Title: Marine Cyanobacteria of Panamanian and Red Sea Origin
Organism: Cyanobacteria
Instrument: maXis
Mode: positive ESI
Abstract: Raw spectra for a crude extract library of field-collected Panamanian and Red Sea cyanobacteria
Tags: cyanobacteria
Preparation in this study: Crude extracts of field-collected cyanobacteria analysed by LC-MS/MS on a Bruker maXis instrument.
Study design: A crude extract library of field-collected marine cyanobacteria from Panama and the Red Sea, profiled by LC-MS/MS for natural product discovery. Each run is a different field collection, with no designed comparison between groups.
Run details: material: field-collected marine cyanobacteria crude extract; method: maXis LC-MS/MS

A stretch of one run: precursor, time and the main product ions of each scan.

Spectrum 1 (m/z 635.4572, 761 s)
635.4522,999
633.4352,543
521.3063,127
523.3209,117
353.2294,67
409.1817,59
518.8701,56
633.5906,56
208.1160,53
311.3065,53
199.0250,52
213.0249,51
524.3228,45
447.2359,42
198.9416,41
481.2680,41
354.2408,39
316.2367,39

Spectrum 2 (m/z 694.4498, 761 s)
694.4397,999
236.1276,214
481.3118,143
438.2001,129
214.1440,98
237.1297,96
483.3003,92
692.4584,85
439.2058,67
482.3198,63
691.4622,58
691.5273,51
691.6099,50
172.1263,46
225.0661,44
279.1326,38
440.2055,37
692.6566,35

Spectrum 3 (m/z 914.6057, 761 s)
914.5952,999
418.1857,196
351.1097,147
854.5739,125
911.6565,120
311.1146,118
333.0970,110
400.1806,110
856.5984,107
858.6042,102
911.5958,92
378.1892,91
857.6078,81
293.1719,80
308.1614,79
912.6605,79
591.2620,71
360.1795,69

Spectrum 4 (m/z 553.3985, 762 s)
553.3931,999
313.1822,140
314.1860,22
312.1749,12
263.1980,8
551.6293,6
550.6325,6

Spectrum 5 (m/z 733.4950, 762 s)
733.4885,999
279.0860,195
561.3400,161
673.4643,104
297.0983,90
731.5256,78
730.5203,71
674.4702,70
280.0895,67
621.3593,60
261.0771,54
562.3472,54
217.0860,52
617.4042,41
189.0921,41
235.0943,40
207.0996,39
563.3495,36

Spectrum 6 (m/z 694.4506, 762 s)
694.4402,999
236.1257,301
481.3043,221
483.3073,214
438.2034,167
482.3132,123
76.9250,122
441.2031,99
691.4561,98
161.1048,96
238.1332,90
439.2165,86
214.1433,72
692.4736,64
245.0730,62
440.2027,61
171.1052,60
237.1289,59

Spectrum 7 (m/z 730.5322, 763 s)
279.0865,999
673.4678,731
561.3410,555
297.0951,481
207.1029,436
353.1595,417
261.0734,375
562.3414,369
235.0956,350
674.4669,325
251.0877,283
233.0814,278
728.5072,272
205.0842,262
728.6030,249
189.0900,245
666.5261,199
449.2142,191

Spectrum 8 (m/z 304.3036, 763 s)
304.3015,999
212.2369,211
289.1230,94
91.0531,83
231.0844,46

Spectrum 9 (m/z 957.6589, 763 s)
957.6487,999
869.5606,61
953.6055,47
194.1230,46
181.0798,45
307.2645,45
277.1027,43
559.3790,42
955.6827,40
573.4673,39
955.5919,38
227.2043,37
532.2415,37
429.3176,32
354.0760,29
954.5381,28
870.5505,27
953.7095,27

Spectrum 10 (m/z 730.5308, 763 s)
279.0861,999
730.5231,953
233.0829,552
261.0766,516
561.3408,507
673.4642,499
728.5036,472
235.0944,379
251.0916,357
297.0968,285
207.1033,266
674.4677,258
449.2195,249
539.3718,234
728.0082,228
617.4001,225
618.4022,214
727.5100,201

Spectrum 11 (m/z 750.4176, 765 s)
709.3810,999
711.3812,568
710.3847,483
712.3829,251
693.3484,51
713.3867,39
694.3511,21
695.3486,20
653.3168,17
696.3478,10

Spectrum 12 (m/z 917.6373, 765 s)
914.5978,999
915.6020,795
351.1071,234
321.1349,225
333.0968,211
913.6274,193
854.5719,184
372.1813,174
856.5789,172
332.1881,158
418.1827,156
293.1743,150
314.1746,142
378.1882,142
360.1805,141
857.6025,138
858.6038,135
305.1007,134

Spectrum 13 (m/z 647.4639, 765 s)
347.1761,999
291.1127,546
441.2928,453
535.3125,441
286.1428,429
147.1194,402
193.0514,384
462.2943,381
190.1211,378
490.3568,360
423.1976,321
591.3976,312
628.4930,297
245.1203,294
645.4736,276
348.1855,270
235.0468,264
122.0908,249

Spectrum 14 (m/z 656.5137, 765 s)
656.5065,999
122.0989,167
653.4896,141
654.5306,117
654.4640,95
308.2533,79
653.6409,77
653.4400,74
654.3254,71
264.2667,65
251.1428,64
276.1659,64
135.1098,59
553.3770,59
274.2141,56
177.0849,55
539.4135,55
653.3167,55

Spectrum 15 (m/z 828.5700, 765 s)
828.5585,999
770.5416,216
374.1607,190
768.5414,177
328.1503,130
771.5548,125
288.1619,119
719.4748,119
658.4288,98
334.1616,94
656.4090,91
239.0938,90
825.5718,80
306.1729,77
146.1122,72
260.1589,72
167.0625,69
302.1757,69

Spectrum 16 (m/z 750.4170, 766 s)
709.3829,999
711.3826,542
710.3857,491
712.3836,210
693.3495,50
713.3857,31
695.3491,25
694.3523,23
653.3179,12

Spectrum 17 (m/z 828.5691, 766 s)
828.5602,999
770.5502,276
768.5383,273
334.1666,231
769.5339,164
374.1609,142
277.1053,136
288.1624,128
295.1183,125
332.1569,119
657.4197,100
719.4717,86
335.1718,85
658.4277,81
296.1206,80
260.1605,78
656.4119,78
771.5647,77

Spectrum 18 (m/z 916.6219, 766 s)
916.6125,999
913.6213,839
914.6099,682
305.1010,176
351.1066,169
912.6609,142
321.1318,116
856.5977,112
314.1715,109
333.0989,108
360.1827,98
309.0961,96
378.1910,93
293.1726,91
322.1371,89
855.5694,89
858.6128,89
323.1104,87

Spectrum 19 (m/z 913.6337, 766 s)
913.6249,999
911.6469,398
360.1838,198
333.0988,196
351.1101,187
745.4702,180
854.5885,165
378.1868,152
857.5983,149
858.5903,149
305.1024,124
856.5891,117
418.1848,116
314.1712,102
477.3237,96
796.5616,96
316.1874,95
259.0941,93

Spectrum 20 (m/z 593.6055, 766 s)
310.3117,999
593.5999,504
574.5126,400
311.3138,257
591.4327,197
312.3235,169
309.3284,157
590.4099,131
338.3340,120
591.4775,116
556.5040,113
575.5239,113
590.5066,111
291.2442,104
231.2133,89
328.3434,87
78.9793,83
109.0996,83

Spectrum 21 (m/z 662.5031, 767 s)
662.4969,999
420.3075,245
438.2445,159
550.3732,158
659.4604,128
337.1671,116
646.6329,111
305.2479,101
659.6017,94
660.5102,90
308.1796,88
111.1193,71
421.3122,71
552.3711,71
405.2949,66
551.3749,62
532.3745,56
336.1809,54

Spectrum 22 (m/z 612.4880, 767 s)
612.4828,999
495.4012,21
609.4792,19
145.0964,14
609.4350,14
223.0949,11
601.9875,11
127.0919,10
243.1528,10
357.1977,10
382.2755,10
144.1101,10
105.0685,9
610.2839,9
339.3203,8
471.3722,7
610.4462,7
610.5002,7

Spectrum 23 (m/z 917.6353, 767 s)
917.6289,999
914.6014,447
915.6196,325
913.6251,275
351.1126,185
378.1946,116
305.1028,111
857.5981,96
293.1776,95
314.1762,94
321.1351,88
407.1703,86
360.1809,83
265.1103,82
333.0969,81
856.5965,81
342.1660,80
361.1791,79

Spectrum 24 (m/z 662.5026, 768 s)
662.4972,999
550.3691,203
146.1129,169
264.2661,114
337.1607,113
420.3170,110
660.4703,105
660.5294,101
659.4736,98
448.2975,85
265.2718,82
599.5502,82
147.1219,78
438.2580,78
198.1117,76
236.2435,76
336.1697,74
421.3104,70

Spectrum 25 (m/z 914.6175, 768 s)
914.6055,999
911.6439,508
378.1910,411
912.6473,407
351.1093,331
305.1039,327
360.1776,283
856.5867,263
321.1334,205
418.1836,203
293.1713,194
854.5723,191
857.5909,179
858.6100,167
912.7440,164
910.6445,157
397.2082,152
746.4943,150

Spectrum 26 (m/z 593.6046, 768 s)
310.3125,999
593.5979,775
574.5190,413
311.3120,394
144.1019,239
145.1021,162
290.2493,162
284.3016,117
576.5383,117
318.2831,111
591.4790,110
327.3375,107
328.3383,99
575.5187,99
590.5202,88
309.3297,85
591.5230,85
591.5590,79

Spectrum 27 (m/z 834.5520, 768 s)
831.5894,999
832.5959,653
834.5463,579
830.5765,435
295.1191,342
719.4679,166
355.0702,157
249.1132,150
277.1087,147
334.1647,135
773.5242,118
335.1762,103
288.1618,100
832.2416,94
771.5510,92
311.1035,90
720.4762,88
661.4018,79

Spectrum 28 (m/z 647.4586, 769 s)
647.4518,999
535.3257,273
536.3260,97
423.1977,60
424.2028,31
286.1457,27
461.2517,25
441.2937,25
405.1891,22
347.1830,21
291.1129,21
591.3819,20
479.2599,19
645.4919,19
442.2969,15
367.1405,15
537.3357,15
213.0760,15

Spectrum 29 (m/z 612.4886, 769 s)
612.4831,999
282.2780,21
496.4014,20
610.4799,20
495.3963,19
610.6395,18
284.2641,18
610.5383,15
597.3792,14
327.3115,13
248.1771,12
573.4442,12
594.4647,11
592.5111,11
311.3009,10
471.4051,9
184.0938,8
495.4466,8

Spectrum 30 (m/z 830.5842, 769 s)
830.5758,999
828.5614,552
334.1644,175
295.1184,165
277.1102,141
768.5400,106
770.5517,106
719.4660,92
771.5565,89
656.4088,75
658.4315,75
716.4359,75
306.1673,74
288.1607,71
599.4075,62
332.1514,57
352.1777,48
355.0712,47

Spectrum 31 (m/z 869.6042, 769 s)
869.5966,999
867.5635,109
866.8618,78
865.6073,73
408.2273,72
136.1197,70
586.2082,69
813.5630,69
502.2677,67
701.5141,67
866.6256,67
326.9698,66
865.6514,63
867.6359,53
867.7564,53
647.4450,49
297.1329,48
865.8177,48

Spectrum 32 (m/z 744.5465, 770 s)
709.3829,999
744.5380,394
742.5209,199
693.3466,89
632.4135,46
575.3589,42
251.0936,31
309.1618,31
630.3978,31
710.3785,29
122.0975,28
741.6694,28
205.0858,27
234.1476,27
742.4110,25
742.7169,25
184.0719,25
518.2866,24

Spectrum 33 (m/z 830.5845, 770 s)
830.5733,999
828.5554,252
770.5500,201
334.1640,138
295.1184,113
719.4651,96
288.1584,85
771.5583,82
277.1056,63
769.5475,58
260.1656,58
332.1506,54
316.1508,52
658.4277,44
249.1148,43
296.1277,43
659.4288,43
374.1600,42

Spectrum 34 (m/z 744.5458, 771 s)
709.3790,999
744.5358,471
742.5215,336
251.0922,291
205.0862,134
687.4776,110
575.3537,99
635.3950,72
693.3492,69
630.4012,68
632.4072,63
631.3900,59
122.0942,59
233.0773,58
636.3804,58
118.1233,50
308.1469,46
518.2651,46

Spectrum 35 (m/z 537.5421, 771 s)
282.2800,999
260.2366,794
517.4819,766
516.4769,736
537.5362,544
281.2946,345
518.4791,245
283.2851,221
256.2644,210
261.2426,180
159.1154,163
243.2141,158
299.3148,149
535.4739,135
278.2484,127
180.1761,112
120.0860,109
352.3225,107

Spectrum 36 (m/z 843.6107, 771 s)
565.2803,999
783.5836,873
841.6058,850
217.1084,806
118.1213,768
671.4623,535
840.5815,469
840.6255,469
731.4843,425
323.1628,419
784.5960,414
118.0890,392
628.4838,392
148.0758,342
223.1119,342
568.2419,342
601.8195,342
761.6172,331

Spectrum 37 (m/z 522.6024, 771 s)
522.5961,999
262.2527,372
504.4751,365
505.4838,321
486.4584,160
263.2562,112
136.1096,100
242.2496,87
506.4891,81
192.1411,75
280.2625,73
434.3817,67
138.0999,61
147.1142,59
264.2656,56
487.4844,56
107.0847,55
282.2814,49

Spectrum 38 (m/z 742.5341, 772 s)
251.0917,999
205.0856,423
630.3995,261
687.4798,253
223.0969,236
632.4105,222
635.3795,222
631.3987,200
269.1003,182
575.3556,172
233.0809,154
212.1266,130
308.1494,106
463.2266,103
739.5712,102
381.2280,91
252.0940,85
518.2795,82

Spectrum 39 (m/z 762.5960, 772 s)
762.5872,999
538.3401,120
234.1099,118
650.4623,91
651.4668,88
759.5172,74
759.5720,61
555.3139,60
260.1301,59
262.1409,59
306.1361,57
758.5588,57
352.1387,55
760.5724,55
408.2104,50
207.0970,48
426.2065,48
494.3451,47

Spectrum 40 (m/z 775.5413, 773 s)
775.5351,999
771.6071,231
663.4069,219
773.5645,177
772.5685,172
551.2949,142
773.6633,138
664.4163,128
772.6381,113
291.1957,105
662.4266,103
773.7528,91
233.1540,83
645.3940,83
666.4355,78
311.2613,77
525.2896,71
181.0840,68

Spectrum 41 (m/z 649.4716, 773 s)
649.4698,999
647.4528,509
213.0782,257
535.3320,104
589.4421,91
537.3436,78
477.3231,66
423.2050,61
536.3341,44
195.0685,44
167.0721,42
425.2135,35
214.0797,32
590.4506,32
646.4803,30
365.1932,30
538.3440,28
231.0877,27

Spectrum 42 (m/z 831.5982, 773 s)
831.5931,999
719.4750,173
829.5699,147
277.1082,108
770.5609,103
828.5604,94
334.1692,91
720.4755,82
771.5591,69
295.1200,60
316.1571,54
259.0974,53
270.1513,53
658.4354,49
659.4326,43
296.1250,40
775.5419,40
306.1727,39

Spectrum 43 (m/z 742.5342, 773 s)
742.5261,999
251.0935,920
269.1036,327
575.3569,255
205.0885,244
233.0821,209
687.4832,202
308.1515,199
635.3823,189
630.4052,156
684.5193,137
631.4021,130
381.2332,112
572.3969,96
685.5261,93
573.4020,91
441.2597,83
187.0801,82

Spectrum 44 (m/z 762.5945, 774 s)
762.5897,999
760.5869,201
759.5598,181
538.3383,179
759.5818,136
650.4678,134
418.2532,107
651.4662,105
760.5266,104
474.3304,91
492.3323,90
494.3413,90
306.1423,80
660.5294,76
234.1099,75
181.1263,75
344.1864,74
480.1843,74

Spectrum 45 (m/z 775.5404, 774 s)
775.5325,999
663.4137,163
664.4237,161
773.5944,144
152.1019,95
248.1289,87
146.1173,76
772.5845,71
553.3209,70
773.4202,67
772.6248,61
658.8409,58
663.2947,58
773.7587,58
150.1312,56
390.4104,56
533.2771,56
551.2769,56

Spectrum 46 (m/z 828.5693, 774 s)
828.5607,999
719.4775,858
825.5930,827
334.1655,766
770.5612,548
826.6012,466
720.4777,370
295.1195,341
270.1536,329
277.1076,317
352.1768,306
658.4342,300
710.5407,292
288.1639,270
771.5634,268
768.5491,260
659.4405,249
214.1559,217

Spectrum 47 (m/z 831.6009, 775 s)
831.5960,999
719.4717,189
334.1670,158
295.1190,121
770.5573,107
277.1078,87
829.5710,83
720.4727,82
658.4329,65
771.5626,63
335.1677,58
828.5601,57
607.3436,50
316.1596,42
710.5386,41
306.1718,40
337.1255,38
288.1616,36

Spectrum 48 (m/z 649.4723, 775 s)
647.4514,999
649.4654,726
213.0759,189
535.3256,155
477.3232,136
423.2030,120
589.4425,104
536.3259,55
537.3384,55
590.4407,53
646.4894,49
425.2034,47
211.0629,46
167.0704,44
235.1383,44
195.0658,44
149.0599,42
646.5403,42

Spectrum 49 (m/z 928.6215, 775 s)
928.6122,999
926.6692,176
344.1890,130
868.5848,83
390.1931,76
326.1810,75
372.1808,72
354.1714,60
925.6461,52
323.1105,48
305.1051,47
869.6161,47
870.6079,44
756.4697,43
391.1911,43
871.6252,42
316.1641,41
308.1680,38

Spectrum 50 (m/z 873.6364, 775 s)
873.6309,999
146.1179,541
870.6008,155
871.5969,153
869.6761,133
869.6048,123
255.2385,102
870.6954,99
869.4877,93
869.4142,80
128.0826,74
151.1243,69
595.3151,64
869.8726,63
700.4334,54
551.2662,47
147.1213,46
227.1996,46

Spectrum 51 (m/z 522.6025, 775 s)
522.5980,999
504.4818,296
262.2527,239
505.4811,160
263.2560,148
282.2777,136
280.2675,87
270.3186,85
506.4864,80
281.2674,66
264.2637,63
474.4670,55
520.8981,53
487.4739,52
425.2975,47
520.5778,44
452.2266,44
486.4634,41

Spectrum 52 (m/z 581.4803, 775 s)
581.4756,999
511.4019,584
512.3975,130
579.6776,128
513.3900,114
579.4517,104
539.3002,97
579.5115,93
579.7126,83
252.1379,82
578.5414,77
146.1164,60
578.6650,60
509.1617,50

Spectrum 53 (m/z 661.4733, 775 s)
661.4647,999
659.4916,245
269.1046,222
550.3422,124
658.6121,118
264.2701,112
659.4248,101
187.0750,93
659.5909,90
507.3207,89
658.4603,87
658.5059,83
146.1168,79
549.3348,78
657.5201,78
194.9834,75
489.3373,74
495.2774,65

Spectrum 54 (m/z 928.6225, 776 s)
928.6100,999
926.6656,306
372.1799,218
390.1876,211
868.5914,127
326.1737,126
871.6096,106
869.6174,92
391.1946,80
344.1851,76
808.5671,63
323.1154,57
327.1799,57
870.6135,52
757.4742,48
816.4819,48
118.1212,47
819.5162,47

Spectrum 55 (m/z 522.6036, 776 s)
262.2534,999
504.4750,717
505.4790,401
263.2556,377
506.4859,185
486.4668,177
270.3120,168
520.3927,115
266.2471,108
250.2508,102
280.2658,101
298.3438,90
520.4394,87
299.3598,81
383.0348,81
438.3358,81
480.1823,81
133.1040,80

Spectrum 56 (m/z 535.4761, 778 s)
282.2800,999
533.3577,242
262.2553,219
268.2681,166
250.2581,159
503.5090,148
533.0578,148
318.7927,143
516.4742,131
256.2662,121
268.2239,113
260.2388,111
453.8052,108
518.4803,103
281.3000,101
299.3047,98
495.3580,96

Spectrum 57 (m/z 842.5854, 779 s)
842.5761,999
346.1653,340
318.1686,180
782.5531,173
364.1765,137
783.5620,108
670.4341,97
300.1602,91
328.1555,82
347.1701,81
565.2787,62
122.0969,56
319.1710,55
610.4047,53
301.1624,49
722.5309,48
118.1217,47
730.4494,47

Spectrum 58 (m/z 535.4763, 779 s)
535.4689,999
532.4681,195
282.2792,132
281.2956,55
262.2514,51
533.2581,50
498.4544,48
533.4772,47
516.4709,45
373.4238,44
532.2958,43
122.0946,42
453.7845,41
516.5156,41
278.2752,40
264.2659,37
283.2798,35
520.5036,30

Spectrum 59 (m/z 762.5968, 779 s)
762.5872,999
760.5289,316
759.5711,234
650.4651,228
477.2816,122
550.3943,111
539.3453,103
492.3327,102
281.0517,101
760.2216,100
341.0222,92
651.4675,90
538.3328,89
380.2075,86
362.1932,79
549.3990,76
494.3461,75
759.2031,75

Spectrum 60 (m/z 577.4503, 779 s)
577.4418,999
295.1871,428
296.1847,162
575.4243,150
575.5134,133
575.3832,121
535.4002,115
489.4046,109
574.3961,101
336.2897,96
511.3970,91
560.5392,91
475.1797,86
250.2580,85
119.0864,71
575.5515,69
509.2173,60
237.1473,58

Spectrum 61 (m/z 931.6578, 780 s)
931.6481,999
929.6420,381
928.6103,305
323.1125,241
928.6776,200
305.1010,198
871.6210,150
362.1637,117
372.1754,109
869.6083,108
868.6672,101
287.0923,83
872.6338,82
927.6719,73
306.1094,71
295.1170,71
390.1906,69
277.1086,66

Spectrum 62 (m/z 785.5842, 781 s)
785.5730,999
146.1177,73
147.1212,62
782.7588,52
255.2237,44
767.5841,43
311.2925,38
388.0760,38
500.2084,37
382.2528,32
421.9410,31
781.4916,31
390.0729,31
782.5968,30
561.2273,30
783.5489,30
781.5698,28
264.2708,27

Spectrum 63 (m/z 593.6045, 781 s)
310.3105,999
593.5971,523
591.4847,171
313.2716,165
314.2803,140
309.3230,125
335.2529,124
261.2212,122
311.3132,121
336.2517,92
590.3671,83
573.4860,80
590.4672,79
123.1251,74
327.3361,56
146.1149,52
312.3103,50
591.3973,50

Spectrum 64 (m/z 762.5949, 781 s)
762.5860,999
760.5305,362
759.5765,330
650.4626,197
760.2133,192
604.4643,165
382.2195,141
122.0940,136
299.0614,131
538.3280,121
758.5629,115
124.0869,112
149.0452,112
380.2062,111
652.4918,108
227.1962,106
520.3215,103
539.3334,102

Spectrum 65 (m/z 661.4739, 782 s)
661.4663,999
225.0769,292
549.3397,190
489.3194,114
601.4426,102
207.0652,83
550.3444,75
377.1947,69
658.5020,49
437.2164,48
179.0704,46
602.4452,43
659.5016,39
490.3227,38
161.0600,37
226.0791,35
197.0816,25
438.2162,22

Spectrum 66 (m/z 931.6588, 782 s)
931.6451,999
929.6446,675
928.6786,611
929.6631,465
928.6086,330
323.1137,161
927.6792,140
869.6259,125
305.1054,125
871.6262,112
354.1664,89
847.6457,78
391.1981,75
344.1798,75
759.4891,73
383.1369,72
277.1105,68
760.5191,67

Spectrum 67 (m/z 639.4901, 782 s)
225.0764,999
179.0704,432
355.2110,336
243.0847,298
161.0616,250
207.0679,249
467.3417,239
468.3425,171
189.0538,153
151.0751,134
226.0804,126
133.0666,118
105.0657,110
150.0921,110
356.2167,102
636.9221,101
140.1078,90
236.2382,90

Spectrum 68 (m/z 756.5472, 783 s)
756.5364,999
320.1483,239
584.3926,117
696.5128,106
697.5107,99
644.4109,93
753.5598,83
321.1518,81
472.2599,70
317.1730,69
302.1353,62
754.5430,61
256.1342,59
228.1383,56
292.1548,48
122.0970,47
274.1430,46
585.3935,45

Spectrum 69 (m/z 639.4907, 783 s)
225.0757,999
207.0649,360
355.2137,299
179.0702,231
243.0858,218
356.2144,215
467.3360,193
189.0553,169
468.3412,144
226.0796,124
161.0588,116
133.0626,109
311.2935,100
105.0673,92
208.0708,91
236.2444,82
197.0795,75
637.5161,65

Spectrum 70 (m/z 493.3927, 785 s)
493.3853,999
490.4182,98
453.7804,85
223.1279,67
269.1371,54
491.4239,54
451.3604,48
491.2947,45

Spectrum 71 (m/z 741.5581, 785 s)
739.5535,999
391.2831,753
738.5073,535
737.5909,531
575.4269,471
306.1271,357
739.6127,357
146.1179,349
682.4960,341
700.4344,297
698.5500,293
573.3950,289
251.0954,270
579.4610,258
194.1337,254
571.7837,254
467.3380,246
683.5083,246

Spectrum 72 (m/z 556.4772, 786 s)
556.4714,999
553.2841,64
554.2874,34
539.4730,33
351.1181,30
554.5363,29
553.3878,27
123.0815,27
554.4350,24
270.2843,22
105.0684,21
399.2154,21
479.2538,19
481.3590,18
311.2993,17
287.1542,17

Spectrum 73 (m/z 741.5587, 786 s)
741.5506,999
739.5779,135
575.4208,98
571.3815,78
362.0603,73
737.5625,73
739.8277,68
737.5994,64
738.5099,63
570.3702,56
227.2084,53
467.3411,52
682.5190,52
223.0947,50
475.1901,50
283.1134,50
414.2729,47
251.0921,44

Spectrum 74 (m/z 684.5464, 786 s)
684.5427,999
264.2687,82
207.1046,76
682.5214,72
666.5924,71
194.1593,66
682.4550,59
681.5561,58
128.0600,50
132.0471,50
282.2868,39
311.2916,38
337.2090,38
309.2763,35
682.5759,34
292.2603,33
681.5050,33
